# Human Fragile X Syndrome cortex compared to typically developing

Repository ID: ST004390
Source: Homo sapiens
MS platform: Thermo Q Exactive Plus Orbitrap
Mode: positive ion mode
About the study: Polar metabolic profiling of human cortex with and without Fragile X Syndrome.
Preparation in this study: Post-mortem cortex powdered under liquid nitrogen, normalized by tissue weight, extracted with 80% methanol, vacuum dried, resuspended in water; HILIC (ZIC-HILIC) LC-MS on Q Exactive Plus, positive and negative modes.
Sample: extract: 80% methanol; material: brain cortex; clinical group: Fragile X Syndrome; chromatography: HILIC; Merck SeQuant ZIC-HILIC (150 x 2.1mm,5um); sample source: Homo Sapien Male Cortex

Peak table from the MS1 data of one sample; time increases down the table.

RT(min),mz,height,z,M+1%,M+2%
11.50,987.700,1.5e5,-,-,-
11.50,191.139,1.4e5,-,-,-
11.50,204.226,1.2e5,-,-,-
11.53,344.185,1.4e5,-,-,-
11.55,735.690,4.7e5,-,-,-
11.55,690.981,3.6e5,3,84,-
11.55,177.087,3.4e5,-,-,-
11.55,712.105,3.0e5,-,-,-
11.55,844.270,2.8e5,-,-,-
11.55,844.568,2.1e5,-,-,-
11.55,712.075,1.8e5,-,-,-
11.58,670.806,5.6e5,-,-,-
11.58,735.496,5.3e5,-,-,-
11.58,670.718,5.3e5,-,-,-
11.58,155.079,4.8e5,-,-,-
11.58,760.113,4.7e5,-,-,-
11.58,786.288,4.6e5,-,-,-
11.58,691.164,4.6e5,-,-,-
11.58,670.659,4.4e5,-,-,-
11.58,786.253,4.0e5,-,-,-
11.58,735.465,3.7e5,-,-,-
11.58,712.732,3.6e5,-,-,-
11.58,760.212,3.4e5,-,-,-
11.58,876.821,3.2e5,-,-,-
11.58,949.844,2.9e5,-,-,-
11.58,712.825,2.7e5,-,-,-
11.58,177.061,2.4e5,-,-,-
11.58,218.150,2.4e5,-,-,-
11.58,670.629,2.3e5,-,-,-
11.58,670.188,2.2e5,-,-,-
11.58,651.154,2.1e5,-,-,-
11.58,670.336,2.0e5,-,-,-
11.58,735.400,2.0e5,-,-,-
11.58,196.093,1.5e5,-,-,-
11.58,670.277,1.2e5,-,-,-
11.60,712.668,6.3e5,-,-,-
11.60,651.755,6.2e5,-,-,-
11.60,712.607,5.8e5,-,-,-
11.60,670.688,5.4e5,-,-,-
11.60,691.042,5.0e5,-,-,-
11.60,651.641,4.8e5,-,-,-
11.60,670.924,4.5e5,-,-,-
11.60,760.079,3.6e5,-,-,-
11.60,691.285,3.5e5,-,-,-
11.60,814.369,3.4e5,-,-,-
11.60,690.921,2.9e5,3,153,-
11.60,911.810,2.8e5,-,-,-
11.60,735.818,2.7e5,-,-,-
11.60,785.665,2.6e5,-,-,-
11.60,814.333,2.6e5,-,-,-
11.60,735.528,2.5e5,-,-,-
11.60,949.889,2.4e5,-,-,-
11.60,671.043,2.2e5,-,-,-
11.60,712.204,2.0e5,3,162,-
11.60,814.228,1.6e5,-,-,-
11.60,195.059,1.1e5,-,-,-
11.63,691.011,5.6e5,3,75,-
11.63,735.561,5.6e5,-,-,-
11.63,651.611,5.3e5,-,-,-
11.63,670.776,5.3e5,-,-,-
11.63,670.836,5.2e5,-,-,-
11.63,760.011,4.9e5,-,-,-
11.63,670.895,4.9e5,-,-,-
11.63,712.700,4.2e5,-,-,-
11.63,712.574,4.1e5,-,-,-
11.63,712.794,4.0e5,-,-,-
11.63,814.262,3.3e5,-,-,-
11.63,651.525,3.1e5,-,-,-
11.63,911.892,2.9e5,-,-,-
11.63,670.247,2.7e5,-,-,-
11.63,712.856,2.6e5,-,-,-
11.63,814.441,2.4e5,-,-,-
11.63,651.784,2.3e5,-,-,-
11.63,670.601,2.1e5,-,-,-
11.63,670.954,2.0e5,-,-,-
11.63,844.346,1.9e5,-,-,-
11.63,714.574,1.9e5,-,-,-
11.63,814.047,1.8e5,-,-,-
11.63,690.708,1.8e5,-,-,-
11.63,844.383,1.8e5,-,-,-
11.63,673.188,1.7e5,-,-,-
11.65,670.865,6.5e5,-,-,-
11.65,735.657,6.4e5,-,-,-
11.65,691.226,5.4e5,-,-,-
11.65,633.595,5.1e5,-,-,-
11.65,735.593,4.5e5,-,-,-
11.65,712.762,3.9e5,-,-,-
11.65,786.356,3.8e5,-,-,-
11.65,651.669,3.8e5,-,-,-
11.65,735.754,3.8e5,-,-,-
11.65,786.219,3.1e5,-,-,-
11.65,844.308,2.9e5,-,-,-
11.65,760.179,2.9e5,-,-,-
11.65,911.971,2.7e5,-,-,-
11.65,759.912,2.5e5,3,156,-
11.65,876.897,2.1e5,-,-,-
11.65,738.430,1.9e5,-,-,-
11.67,735.722,6.1e5,-,-,-
11.67,738.139,3.4e5,-,-,-
11.67,670.983,3.3e5,-,-,-
11.67,933.607,2.7e5,-,-,-
11.67,814.475,2.7e5,-,-,-
11.67,653.924,2.1e5,-,-,-
11.67,844.494,1.9e5,-,-,-
11.67,991.277,1.7e5,-,-,-
11.67,673.160,1.2e5,-,-,-
11.70,760.145,4.3e5,-,-,-
11.70,670.747,4.3e5,-,-,-
11.70,759.946,2.7e5,-,-,-
11.70,633.538,2.6e5,-,-,-
11.70,735.787,2.5e5,-,-,-
11.70,738.301,2.2e5,-,-,-
11.70,950.054,2.1e5,-,-,-
11.72,651.698,3.7e5,-,-,-
11.72,786.392,3.2e5,-,-,-
11.72,786.115,2.7e5,-,-,-
11.72,911.933,2.6e5,-,-,-
11.72,693.465,1.5e5,-,-,-
11.75,673.247,1.8e5,-,-,-
11.75,759.545,1.6e5,-,-,-
11.77,786.322,3.0e5,-,-,-
11.77,933.554,2.5e5,-,-,-
11.77,693.648,1.9e5,-,-,-
11.77,735.430,1.8e5,-,-,-
11.77,991.140,1.1e5,-,-,-
11.84,884.736,1.6e5,-,-,-
11.84,884.578,1.4e5,-,-,-
11.84,884.526,1.2e5,-,-,-
11.84,934.163,1.1e5,-,-,-
11.87,651.728,1.2e5,-,-,-
11.87,105.111,1.1e5,-,-,-
11.87,220.925,9.2e4,-,-,-
11.89,988.936,2.3e5,-,-,-
11.89,651.128,9.2e4,-,-,-
11.89,183.110,7.7e4,-,-,-
11.92,884.840,2.2e5,-,-,-
11.92,203.007,1.4e5,-,-,-
11.94,164.930,8.9e4,-,-,-
11.94,84.012,7.3e4,-,-,-
11.96,115.583,7.8e4,-,-,-
11.99,115.081,6.4e5,-,-,-
12.01,712.607,1.8e5,-,-,-
12.01,673.247,8.1e4,-,-,-
12.01,250.038,7.2e4,-,-,-
12.01,673.188,6.8e4,-,-,-
12.04,670.715,2.3e5,-,-,-
12.04,114.128,7.1e4,-,-,-
12.06,884.787,1.7e5,-,-,-
12.06,760.078,1.5e5,-,-,-
12.06,523.998,1.4e5,-,-,-
12.06,252.134,7.6e4,-,-,-
12.09,161.980,7.2e4,-,-,-
12.11,659.670,1.1e5,-,-,-
12.14,157.170,2.5e5,-,-,-
12.14,714.642,1.5e5,-,-,-
12.14,712.576,1.3e5,-,-,-
12.16,735.657,1.5e5,-,-,-
12.16,884.630,1.1e5,-,-,-
12.16,670.806,1.0e5,-,-,-
12.16,884.576,9.5e4,-,-,-
12.18,934.052,1.1e5,-,-,-
12.18,988.348,7.1e4,-,-,-
12.18,125.108,5.3e4,-,-,-
12.21,933.719,3.1e5,-,-,-
12.21,156.158,9.1e4,-,-,-
12.21,487.213,8.6e4,-,-,-
12.21,147.076,8.2e4,-,-,-
12.21,143.118,7.3e4,-,-,-
12.23,144.982,5.2e5,-,-,-
12.23,215.154,3.6e5,-,-,-
12.23,146.980,2.5e5,-,-,-
12.23,128.954,1.8e5,-,-,-
12.23,651.670,1.5e5,-,-,-
12.23,158.083,1.0e5,-,-,-
12.23,103.956,9.4e4,-,-,-
12.23,844.307,8.3e4,-,-,-
12.23,140.126,6.5e4,-,-,-
12.26,651.640,9.2e4,-,-,-
12.26,95.086,6.7e4,-,-,-
12.28,83.086,6.4e4,-,-,-
12.28,156.102,6.0e4,-,-,-
12.31,884.681,1.5e5,-,-,-
12.31,714.892,9.3e4,-,-,-
12.33,786.326,8.5e4,-,-,-
12.33,840.549,6.1e4,-,-,-
12.38,339.264,5.8e4,-,-,-
12.40,989.054,8.9e4,-,-,-
12.40,179.126,7.1e4,-,-,-
12.40,136.084,5.6e4,-,-,-
12.40,141.091,4.8e4,-,-,-
12.43,112.087,7.2e4,-,-,-
12.43,152.071,6.2e4,-,-,-
12.43,100.025,6.2e4,-,-,-
12.45,89.071,6.5e4,-,-,-
12.48,933.997,2.1e5,-,-,-
12.50,933.552,1.9e5,-,-,-
12.50,125.071,9.0e4,-,-,-
12.50,884.998,8.4e4,-,-,-
12.50,159.100,8.4e4,-,-,-
12.50,76.076,6.6e4,-,-,-
12.50,428.275,6.6e4,-,-,-
12.52,254.147,2.7e5,-,-,-
12.52,714.726,1.8e5,-,-,-
12.52,691.132,1.6e5,-,-,-
12.52,659.824,1.4e5,-,-,-
12.52,759.946,1.4e5,-,-,-
12.52,218.186,1.3e5,-,-,-
12.52,712.700,8.9e4,-,-,-
12.55,214.155,3.5e5,-,-,-
12.55,147.108,2.0e5,-,-,-
12.55,130.082,1.5e5,-,-,-
12.55,197.128,1.2e5,-,-,-
12.55,130.081,1.2e5,-,-,-
12.55,214.099,8.2e4,-,-,-
12.55,83.086,6.1e4,-,-,-
12.57,988.701,3.0e5,-,-,-
12.57,988.819,2.6e5,-,-,-
12.57,443.253,2.0e5,-,-,-
12.57,884.735,1.9e5,-,-,-
12.57,714.476,1.2e5,3,115,-
12.57,194.045,9.9e4,-,-,-
12.60,933.774,3.8e5,-,-,-
12.60,215.139,2.3e5,-,-,-
12.60,112.076,1.8e5,-,-,-
12.60,714.559,1.7e5,-,-,-
12.60,167.082,1.5e5,-,-,-
12.60,988.349,1.4e5,-,-,-
12.60,337.169,1.3e5,-,-,-
12.60,212.106,1.0e5,-,-,-
12.60,884.787,9.7e4,-,-,-
12.60,198.112,8.9e4,-,-,-
12.60,276.155,8.3e4,-,-,-
12.60,233.163,8.0e4,-,-,-
12.60,293.218,6.9e4,-,-,-
12.62,933.664,2.5e5,-,-,-
12.62,315.188,1.9e5,-,-,-
12.62,366.040,1.5e5,-,-,-
12.62,276.071,1.2e5,-,-,-
12.62,360.032,1.1e5,-,-,-
12.62,659.901,1.1e5,-,-,-
12.62,212.055,8.9e4,-,-,-
12.62,172.170,7.9e4,-,-,-
12.62,213.094,6.7e4,-,-,-
12.62,705.221,6.4e4,-,-,-
12.64,304.066,3.0e5,-,-,-
12.64,988.465,2.4e5,-,-,-
12.64,367.134,2.4e5,-,-,-
12.64,271.143,1.4e5,-,-,-
12.64,226.086,1.0e5,-,-,-
12.64,286.056,1.0e5,-,-,-
12.64,82.066,9.3e4,-,-,-
12.67,148.110,2.5e5,-,-,-
12.67,101.108,1.3e5,-,-,-
12.67,212.106,9.7e4,-,-,-
12.67,113.060,8.7e4,-,-,-
12.67,258.060,8.1e4,-,-,-
12.67,173.128,7.9e4,-,-,-
12.69,884.524,1.4e5,-,-,-
12.69,988.996,1.1e5,-,-,-
12.69,651.054,9.8e4,-,-,-
12.69,147.121,9.5e4,-,-,-
12.69,204.171,7.5e4,-,-,-
12.69,125.107,6.1e4,-,-,-
12.72,212.084,8.8e4,-,-,-
12.72,359.164,8.2e4,-,-,-
12.74,988.878,1.3e5,-,-,-
12.74,988.938,1.1e5,-,-,-
12.74,140.126,7.3e4,-,-,-
12.74,207.051,6.6e4,-,-,-
12.77,191.077,5.6e5,-,-,-
12.77,210.109,2.4e5,-,-,-
12.77,185.069,1.3e5,-,-,-
12.77,934.111,1.1e5,-,-,-
12.77,130.082,9.0e4,-,-,-
12.81,250.051,2.1e5,-,-,-
12.84,933.609,1.6e5,-,-,-
12.84,267.059,8.1e4,-,-,-
12.86,209.075,1.6e5,-,-,-
12.86,988.405,1.5e5,-,-,-
12.86,289.041,5.3e4,-,-,-
12.86,225.052,4.9e4,-,-,-
12.86,81.070,4.7e4,-,-,-
12.89,659.901,8.5e4,-,-,-
12.89,152.071,5.7e4,-,-,-
12.89,118.091,4.9e4,-,-,-
12.91,714.975,1.3e5,-,-,-
12.91,158.083,7.7e4,-,-,-
12.91,109.101,6.8e4,-,-,-
12.91,113.071,6.2e4,-,-,-
12.91,113.060,5.7e4,-,-,-
12.91,249.067,4.9e4,-,-,-
12.94,83.050,5.4e4,-,-,-
13.01,670.953,1.4e5,-,-,-
13.01,83.015,6.0e4,-,-,-
13.03,712.731,1.5e5,-,-,-
13.03,164.930,8.3e4,-,-,-
13.03,146.081,6.1e4,-,-,-
13.06,142.948,1.2e5,-,-,-
13.08,175.111,4.1e5,-,-,-
13.08,175.108,1.6e5,-,-,-
13.08,141.091,6.0e4,-,-,-
13.10,188.130,6.6e4,-,-,-
13.10,186.196,5.9e4,-,-,-
13.10,110.060,5.8e4,-,-,-
13.13,884.735,1.5e5,-,-,-
13.15,175.111,6.2e5,-,-,-
13.15,175.105,1.0e5,-,-,-
13.15,219.070,8.2e4,-,-,-
13.18,175.113,4.6e5,-,-,-
13.18,175.129,2.2e5,-,-,-
13.18,932.718,1.2e5,-,-,-
13.18,735.626,9.0e4,-,-,-
13.18,175.135,8.7e4,-,-,-
13.18,199.169,5.6e4,-,-,-
13.20,933.830,2.4e5,-,-,-
13.20,157.108,2.0e5,-,-,-
13.20,874.654,1.5e5,-,-,-
13.23,219.083,3.2e5,-,-,-
13.23,371.212,1.6e5,-,-,-
13.23,213.075,1.3e5,-,-,-
13.23,292.198,1.1e5,-,-,-
13.23,235.057,9.7e4,-,-,-
13.23,117.074,6.7e4,-,-,-
13.23,111.056,6.7e4,-,-,-
13.25,215.154,6.0e5,-,-,-
13.25,349.230,1.8e5,-,-,-
13.25,238.115,1.7e5,-,-,-
13.25,988.820,1.7e5,-,-,-
13.25,714.639,1.0e5,-,-,-
13.25,691.011,1.0e5,-,-,-
13.25,243.186,8.4e4,-,-,-
13.25,105.111,6.7e4,-,-,-
13.25,99.092,6.5e4,-,-,-
13.25,252.163,6.4e4,-,-,-
13.25,156.138,5.3e4,-,-,-
13.27,175.127,5.1e5,-,-,-
13.27,112.087,1.7e5,-,-,-
13.27,179.090,1.5e5,-,-,-
13.27,884.788,1.2e5,-,-,-
13.30,130.590,1.2e5,-,-,-
13.30,114.103,1.2e5,-,-,-
13.30,198.104,5.8e4,-,-,-
13.30,251.200,5.3e4,-,-,-
13.32,122.578,1.0e5,-,-,-
13.32,201.098,6.8e4,-,-,-
13.35,988.583,2.2e5,-,-,-
13.35,308.091,8.2e4,-,-,-
13.39,140.011,5.9e4,-,-,-
13.42,140.126,6.8e4,-,-,-
13.42,241.180,6.4e4,-,-,-
13.44,933.997,1.8e5,-,-,-
13.44,884.522,1.6e5,-,-,-
13.44,933.941,1.5e5,-,-,-
13.44,988.995,1.4e5,-,-,-
13.44,215.223,6.4e4,-,-,-
13.44,212.212,6.2e4,-,-,-
13.47,118.091,5.7e4,-,-,-
13.52,884.574,1.1e5,-,-,-
13.52,714.478,8.6e4,-,-,-
13.56,213.094,3.8e4,-,-,-
13.61,139.050,5.0e4,-,-,-
13.61,297.242,4.5e4,-,-,-
13.64,988.702,8.9e4,-,-,-
13.64,133.097,6.6e4,-,-,-
13.66,933.830,1.5e5,-,-,-
13.66,933.775,1.2e5,-,-,-
13.66,186.196,6.2e4,-,-,-
13.69,183.186,1.5e5,-,-,-
13.69,243.185,1.1e5,-,-,-
13.69,167.154,7.6e4,-,-,-
13.69,137.107,5.7e4,-,-,-
13.69,156.050,4.6e4,-,-,-
13.71,279.093,2.1e5,-,-,-
13.71,158.083,1.7e5,-,-,-
13.71,94.066,1.3e5,-,-,-
13.71,159.075,1.1e5,-,-,-
13.71,85.077,8.6e4,-,-,-
13.71,99.092,7.4e4,-,-,-
13.71,101.108,5.6e4,-,-,-
13.71,256.101,5.4e4,-,-,-
13.71,160.076,5.3e4,-,-,-
13.73,933.942,8.4e4,-,-,-
13.76,203.007,9.3e4,-,-,-
13.76,988.819,8.7e4,-,-,-
13.76,698.528,7.5e4,-,-,-
13.76,240.142,5.4e4,-,-,-
13.78,118.083,5.5e4,-,-,-
13.78,212.087,4.8e4,-,-,-
13.81,933.552,1.2e5,-,-,-
13.81,161.980,4.4e4,-,-,-
13.81,253.216,4.2e4,-,-,-
13.83,105.111,7.5e4,-,-,-
13.83,168.069,5.9e4,-,-,-
13.83,81.070,4.8e4,-,-,-
13.86,988.876,1.1e5,-,-,-
13.86,988.465,9.6e4,-,-,-
13.86,175.131,4.1e4,-,-,-
13.86,74.099,3.9e4,-,-,-
13.86,154.948,3.7e4,-,-,-
13.88,988.346,5.1e4,-,-,-
